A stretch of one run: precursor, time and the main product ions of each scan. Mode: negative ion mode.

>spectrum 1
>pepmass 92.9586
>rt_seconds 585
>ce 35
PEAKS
62.996 : 10, 65.013 : 30, 65.997 : 12, 73.010 : 29, 92.959 : 100

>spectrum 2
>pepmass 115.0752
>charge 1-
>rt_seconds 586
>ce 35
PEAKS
71.013 : 14, 71.031 : 7, 71.049 : 14, 78.918 : 51, 108.889 : 8, 115.075 : 100

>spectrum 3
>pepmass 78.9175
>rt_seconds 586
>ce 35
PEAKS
78.918 : 100

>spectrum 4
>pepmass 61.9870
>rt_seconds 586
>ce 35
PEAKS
61.987 : 100, 61.995 : 22

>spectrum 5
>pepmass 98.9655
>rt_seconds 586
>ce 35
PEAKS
55.078 : 65, 60.992 : 100

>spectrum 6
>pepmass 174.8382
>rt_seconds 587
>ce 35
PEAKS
78.918 : 42, 80.916 : 55, 174.838 : 100

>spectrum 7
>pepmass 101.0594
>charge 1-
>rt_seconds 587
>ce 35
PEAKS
56.995 : 9, 58.028 : 11, 65.068 : 7, 68.932 : 8, 69.001 : 8, 70.027 : 8, 78.100 : 8, 101.060 : 100

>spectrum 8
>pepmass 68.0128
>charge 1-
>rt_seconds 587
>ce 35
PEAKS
50.002 : 34, 50.889 : 2, 54.783 : 2, 61.658 : 2, 65.997 : 3, 68.013 : 100

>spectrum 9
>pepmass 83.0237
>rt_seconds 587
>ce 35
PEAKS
62.995 : 1, 65.013 : 1, 66.958 : 2, 83.024 : 100

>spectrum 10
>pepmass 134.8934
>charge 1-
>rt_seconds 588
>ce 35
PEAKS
99.925 : 3, 134.893 : 100

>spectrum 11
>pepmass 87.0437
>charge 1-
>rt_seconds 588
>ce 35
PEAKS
79.001 : 9, 82.909 : 6, 87.044 : 100

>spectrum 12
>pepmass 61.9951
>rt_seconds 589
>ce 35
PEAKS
61.987 : 100, 61.995 : 20

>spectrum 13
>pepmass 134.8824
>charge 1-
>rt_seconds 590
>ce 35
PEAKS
75.008 : 1, 99.925 : 3, 134.882 : 100

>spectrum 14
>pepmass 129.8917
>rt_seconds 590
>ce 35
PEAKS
65.013 : 1, 89.013 : 1, 129.892 : 100

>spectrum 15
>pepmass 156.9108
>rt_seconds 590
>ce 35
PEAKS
61.987 : 100, 80.916 : 5, 93.053 : 13, 96.975 : 4, 130.040 : 5, 156.911 : 38

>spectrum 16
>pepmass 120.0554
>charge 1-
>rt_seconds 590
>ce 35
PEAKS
61.987 : 18, 65.013 : 5, 69.886 : 3, 72.944 : 4, 79.029 : 5, 120.055 : 100

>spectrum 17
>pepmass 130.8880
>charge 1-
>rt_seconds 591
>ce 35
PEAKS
130.888 : 100

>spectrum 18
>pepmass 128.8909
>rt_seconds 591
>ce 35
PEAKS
128.891 : 100

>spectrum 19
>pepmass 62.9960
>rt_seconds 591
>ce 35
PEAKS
62.996 : 100

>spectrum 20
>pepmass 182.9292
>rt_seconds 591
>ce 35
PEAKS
61.987 : 100, 78.918 : 9, 80.916 : 8, 182.929 : 49

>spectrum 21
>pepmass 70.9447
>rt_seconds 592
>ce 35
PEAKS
50.665 : 9, 53.714 : 8, 57.418 : 11, 60.534 : 10, 70.945 : 100

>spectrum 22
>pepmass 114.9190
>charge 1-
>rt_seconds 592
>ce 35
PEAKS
69.053 : 3, 71.013 : 9, 71.049 : 9, 73.040 : 4, 78.918 : 21, 93.069 : 3, 94.120 : 3, 114.919 : 100

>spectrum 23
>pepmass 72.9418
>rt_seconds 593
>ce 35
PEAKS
59.842 : 9, 69.676 : 10, 72.942 : 100

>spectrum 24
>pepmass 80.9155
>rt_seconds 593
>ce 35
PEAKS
80.916 : 100, 80.964 : 1, 81.045 : 1

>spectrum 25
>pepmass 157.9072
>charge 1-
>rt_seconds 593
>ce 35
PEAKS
61.987 : 100, 157.907 : 74

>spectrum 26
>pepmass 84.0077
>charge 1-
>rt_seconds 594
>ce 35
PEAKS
57.437 : 100, 60.787 : 97, 62.310 : 91, 63.523 : 95, 72.364 : 96, 77.527 : 94, 80.731 : 92

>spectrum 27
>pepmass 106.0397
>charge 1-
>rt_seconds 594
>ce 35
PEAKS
50.052 : 1, 59.995 : 2, 64.018 : 11, 65.013 : 17, 106.040 : 100

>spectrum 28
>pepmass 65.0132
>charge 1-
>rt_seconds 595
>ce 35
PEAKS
64.005 : 2, 64.969 : 1, 65.013 : 100

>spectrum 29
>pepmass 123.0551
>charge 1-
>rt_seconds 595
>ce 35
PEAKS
56.958 : 17, 81.044 : 62, 82.028 : 21, 94.002 : 16, 123.055 : 100

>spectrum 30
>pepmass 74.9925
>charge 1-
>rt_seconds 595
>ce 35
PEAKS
59.966 : 1, 72.992 : 1, 74.993 : 100

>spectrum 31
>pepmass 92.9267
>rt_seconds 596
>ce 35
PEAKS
65.013 : 2, 66.926 : 1, 73.010 : 3, 92.927 : 100

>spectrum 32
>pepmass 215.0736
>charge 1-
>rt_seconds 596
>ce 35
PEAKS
65.957 : 12, 66.965 : 22, 92.049 : 3, 93.053 : 3, 94.979 : 8, 138.039 : 3, 142.915 : 5, 142.996 : 3, 144.000 : 5, 144.008 : 9,
147.100 : 7, 149.115 : 13, 188.879 : 22, 215.074 : 100

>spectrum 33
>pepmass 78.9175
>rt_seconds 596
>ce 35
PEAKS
78.918 : 100

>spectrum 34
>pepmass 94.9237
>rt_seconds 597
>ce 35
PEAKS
76.969 : 100, 94.924 : 7

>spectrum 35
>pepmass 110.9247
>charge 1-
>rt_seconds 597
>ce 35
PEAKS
68.013 : 1, 104.884 : 1, 110.925 : 100

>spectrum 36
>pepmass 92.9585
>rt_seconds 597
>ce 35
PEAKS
51.955 : 9, 63.901 : 9, 65.013 : 19, 65.997 : 10, 74.990 : 12, 92.959 : 100

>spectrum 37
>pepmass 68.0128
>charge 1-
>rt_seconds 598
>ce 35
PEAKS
50.002 : 31, 65.997 : 2, 68.013 : 100

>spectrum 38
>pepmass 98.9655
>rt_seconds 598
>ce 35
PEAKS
64.073 : 100, 64.075 : 78, 96.125 : 87

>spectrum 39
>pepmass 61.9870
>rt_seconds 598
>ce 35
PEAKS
61.987 : 100, 61.995 : 14

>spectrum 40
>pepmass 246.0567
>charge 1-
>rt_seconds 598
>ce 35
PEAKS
79.956 : 12, 166.053 : 69, 196.064 : 100, 220.111 : 5, 246.057 : 14

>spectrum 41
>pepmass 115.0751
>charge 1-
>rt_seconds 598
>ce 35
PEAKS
51.933 : 7, 71.012 : 11, 71.049 : 11, 74.038 : 8, 78.918 : 32, 105.873 : 6, 105.949 : 6, 115.075 : 100

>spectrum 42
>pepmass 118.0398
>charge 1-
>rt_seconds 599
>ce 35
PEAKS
64.018 : 55, 82.916 : 21, 82.940 : 26, 83.052 : 22, 91.029 : 42, 118.040 : 100

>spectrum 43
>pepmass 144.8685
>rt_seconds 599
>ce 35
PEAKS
52.981 : 1, 53.063 : 1, 53.957 : 1, 59.028 : 1, 72.942 : 3, 74.939 : 2, 83.049 : 2, 101.060 : 2, 118.040 : 7, 127.039 : 1,
144.869 : 100

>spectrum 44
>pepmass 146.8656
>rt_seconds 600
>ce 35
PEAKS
105.045 : 2, 106.040 : 1, 111.996 : 1, 146.866 : 100

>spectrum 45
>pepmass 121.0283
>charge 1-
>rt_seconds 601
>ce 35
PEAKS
65.997 : 33, 79.036 : 16, 92.959 : 17, 93.033 : 36, 121.028 : 100

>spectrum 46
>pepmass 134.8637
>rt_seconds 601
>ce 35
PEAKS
75.007 : 1, 99.925 : 1, 134.864 : 100

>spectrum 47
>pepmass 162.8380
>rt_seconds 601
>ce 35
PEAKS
59.012 : 1, 80.916 : 3, 82.040 : 1, 95.060 : 1, 119.049 : 1, 120.055 : 1, 121.039 : 1, 121.051 : 6, 135.044 : 1, 136.050 : 1,
162.838 : 100

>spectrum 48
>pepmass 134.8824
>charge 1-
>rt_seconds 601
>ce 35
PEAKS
75.007 : 2, 99.925 : 3, 134.882 : 100

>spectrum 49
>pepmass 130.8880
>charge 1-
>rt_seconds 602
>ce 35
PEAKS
72.906 : 1, 130.888 : 100

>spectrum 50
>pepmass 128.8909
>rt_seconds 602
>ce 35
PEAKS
128.891 : 100

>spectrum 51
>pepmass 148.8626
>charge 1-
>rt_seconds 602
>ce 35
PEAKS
59.013 : 2, 63.950 : 2, 71.906 : 2, 148.863 : 100

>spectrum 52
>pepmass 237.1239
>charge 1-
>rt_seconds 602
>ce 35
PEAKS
68.941 : 2, 87.959 : 3, 92.884 : 2, 95.854 : 2, 109.876 : 2, 110.925 : 2, 130.888 : 3, 138.077 : 3, 193.134 : 9, 226.893 : 3,
237.124 : 100

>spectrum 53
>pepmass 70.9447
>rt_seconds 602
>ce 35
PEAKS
51.388 : 5, 51.451 : 5, 51.904 : 4, 52.111 : 4, 52.981 : 4, 57.726 : 4, 59.844 : 5, 61.660 : 4, 70.945 : 100

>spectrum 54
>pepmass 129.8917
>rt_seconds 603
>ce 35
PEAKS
65.013 : 2, 89.013 : 1, 129.892 : 100

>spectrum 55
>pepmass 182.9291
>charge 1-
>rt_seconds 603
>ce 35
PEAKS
61.987 : 100, 182.929 : 46

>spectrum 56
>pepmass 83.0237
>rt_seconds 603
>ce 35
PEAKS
66.958 : 1, 67.956 : 1, 83.024 : 100

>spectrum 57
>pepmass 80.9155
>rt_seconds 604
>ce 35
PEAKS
80.916 : 100, 80.964 : 1, 81.045 : 1

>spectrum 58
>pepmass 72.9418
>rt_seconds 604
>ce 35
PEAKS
54.772 : 5, 62.919 : 5, 71.059 : 6, 72.942 : 100

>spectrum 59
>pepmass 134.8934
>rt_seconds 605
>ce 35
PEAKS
75.007 : 3, 99.925 : 3, 134.893 : 100

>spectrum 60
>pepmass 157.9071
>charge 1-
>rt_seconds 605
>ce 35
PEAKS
61.987 : 100, 157.907 : 73

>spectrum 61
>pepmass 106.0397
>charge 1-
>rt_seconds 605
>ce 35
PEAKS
59.995 : 2, 64.018 : 9, 65.013 : 17, 79.029 : 1, 106.040 : 100

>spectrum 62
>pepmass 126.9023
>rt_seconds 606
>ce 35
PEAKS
50.415 : 4, 50.661 : 4, 50.987 : 4, 54.140 : 4, 58.097 : 4, 65.151 : 4, 67.684 : 4, 69.161 : 4, 90.340 : 4, 92.332 : 4,
98.561 : 4, 99.710 : 4, 124.243 : 4, 126.902 : 100

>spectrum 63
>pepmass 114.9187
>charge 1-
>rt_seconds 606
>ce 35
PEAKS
71.012 : 5, 71.049 : 5, 73.039 : 3, 78.918 : 7, 79.015 : 3, 83.893 : 3, 114.919 : 100

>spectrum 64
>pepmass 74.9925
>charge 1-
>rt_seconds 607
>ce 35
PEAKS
66.886 : 1, 72.992 : 2, 74.993 : 100

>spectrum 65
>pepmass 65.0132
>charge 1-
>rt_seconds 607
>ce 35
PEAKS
54.481 : 1, 55.640 : 1, 58.181 : 1, 63.227 : 1, 65.013 : 100

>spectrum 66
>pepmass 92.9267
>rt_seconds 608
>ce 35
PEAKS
65.013 : 2, 69.992 : 1, 92.927 : 100

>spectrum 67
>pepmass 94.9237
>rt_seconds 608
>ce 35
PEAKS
76.969 : 100, 94.924 : 10

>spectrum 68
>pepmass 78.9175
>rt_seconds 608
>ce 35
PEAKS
78.918 : 100

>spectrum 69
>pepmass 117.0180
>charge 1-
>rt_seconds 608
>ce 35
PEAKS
73.028 : 100, 90.009 : 8, 99.008 : 9, 99.925 : 6, 117.018 : 19

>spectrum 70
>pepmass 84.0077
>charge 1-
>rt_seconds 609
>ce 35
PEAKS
56.298 : 92, 61.755 : 100

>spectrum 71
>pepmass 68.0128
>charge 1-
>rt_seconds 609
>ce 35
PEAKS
50.002 : 43, 53.354 : 2, 60.056 : 3, 65.997 : 3, 68.013 : 100

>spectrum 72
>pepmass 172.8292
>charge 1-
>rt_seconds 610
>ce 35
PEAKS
78.918 : 51, 111.044 : 4, 111.080 : 17, 112.922 : 9, 114.919 : 7, 129.054 : 6, 129.091 : 7, 132.056 : 8, 136.862 : 10, 138.859 : 3,
146.035 : 4, 154.946 : 73, 155.070 : 4, 172.830 : 100

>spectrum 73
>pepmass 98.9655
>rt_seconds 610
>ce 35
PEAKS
60.992 : 100, 63.936 : 53, 68.971 : 54

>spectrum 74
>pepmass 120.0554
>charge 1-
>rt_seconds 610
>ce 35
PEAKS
51.996 : 3, 61.987 : 18, 66.972 : 5, 71.981 : 4, 79.029 : 6, 94.992 : 4, 110.947 : 3, 120.055 : 100

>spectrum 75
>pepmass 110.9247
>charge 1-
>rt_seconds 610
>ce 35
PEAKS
65.931 : 1, 81.042 : 1, 108.959 : 1, 110.925 : 100

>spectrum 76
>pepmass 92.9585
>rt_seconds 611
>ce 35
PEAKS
65.013 : 35, 67.953 : 12, 71.997 : 12, 92.959 : 100

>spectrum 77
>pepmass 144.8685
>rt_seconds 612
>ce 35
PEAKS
72.942 : 3, 74.939 : 1, 80.974 : 1, 83.049 : 2, 101.060 : 4, 118.040 : 4, 127.884 : 1, 141.849 : 1, 144.869 : 100

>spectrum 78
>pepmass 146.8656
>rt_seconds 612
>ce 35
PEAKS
66.934 : 1, 74.939 : 1, 82.871 : 1, 105.044 : 1, 106.040 : 1, 134.151 : 1, 146.866 : 100

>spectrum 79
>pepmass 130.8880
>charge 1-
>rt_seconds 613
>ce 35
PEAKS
130.888 : 100, 131.035 : 1

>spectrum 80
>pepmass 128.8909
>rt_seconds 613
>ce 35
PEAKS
128.891 : 100

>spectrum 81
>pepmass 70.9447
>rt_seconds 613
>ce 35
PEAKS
51.395 : 5, 70.945 : 100

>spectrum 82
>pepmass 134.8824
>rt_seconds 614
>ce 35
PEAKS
59.013 : 2, 71.013 : 1, 72.992 : 2, 75.008 : 24, 89.023 : 2, 99.924 : 2, 134.882 : 100

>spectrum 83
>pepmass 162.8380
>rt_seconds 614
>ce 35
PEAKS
59.013 : 1, 82.040 : 1, 103.002 : 1, 118.991 : 1, 119.049 : 1, 120.055 : 1, 121.051 : 5, 135.044 : 1, 136.050 : 2, 162.838 : 100

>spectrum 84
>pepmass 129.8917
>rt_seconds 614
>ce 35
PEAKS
65.013 : 2, 89.013 : 1, 129.892 : 100

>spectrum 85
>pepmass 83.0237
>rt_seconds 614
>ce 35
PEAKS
66.958 : 1, 79.079 : 1, 79.099 : 1, 79.109 : 1, 83.024 : 100

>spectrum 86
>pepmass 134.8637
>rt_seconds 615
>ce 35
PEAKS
59.013 : 1, 71.013 : 1, 72.992 : 2, 75.008 : 18, 89.023 : 1, 99.925 : 2, 134.864 : 100

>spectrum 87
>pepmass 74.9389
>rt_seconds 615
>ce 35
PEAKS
59.966 : 29, 72.992 : 41, 74.939 : 100

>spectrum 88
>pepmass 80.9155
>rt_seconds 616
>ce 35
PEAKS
80.916 : 100, 80.964 : 2, 81.045 : 2

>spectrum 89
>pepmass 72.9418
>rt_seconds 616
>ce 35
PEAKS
55.815 : 5, 56.627 : 4, 58.637 : 5, 58.654 : 5, 61.358 : 5, 72.942 : 100

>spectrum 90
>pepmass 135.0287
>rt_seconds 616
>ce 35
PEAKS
59.013 : 9, 72.992 : 9, 75.007 : 100, 89.023 : 9, 99.924 : 9, 135.029 : 38

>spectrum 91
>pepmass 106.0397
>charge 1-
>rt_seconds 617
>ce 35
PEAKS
59.995 : 1, 64.018 : 11, 65.013 : 15, 79.029 : 1, 106.040 : 100

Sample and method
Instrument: Q Exactive
Study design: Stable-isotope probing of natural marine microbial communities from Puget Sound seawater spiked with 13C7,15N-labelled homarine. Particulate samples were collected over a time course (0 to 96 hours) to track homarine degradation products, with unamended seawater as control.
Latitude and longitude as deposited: 48.15 N, 123.01 W
Time: 24 hours
Treatment: 13C7,15N-labelled homarine
Material: marine particulate matter on filter
Dose: 90 nM
Method: HILIC negative mode DDA
Setting: Puget Sound seawater, 8 m depth, summer
Project: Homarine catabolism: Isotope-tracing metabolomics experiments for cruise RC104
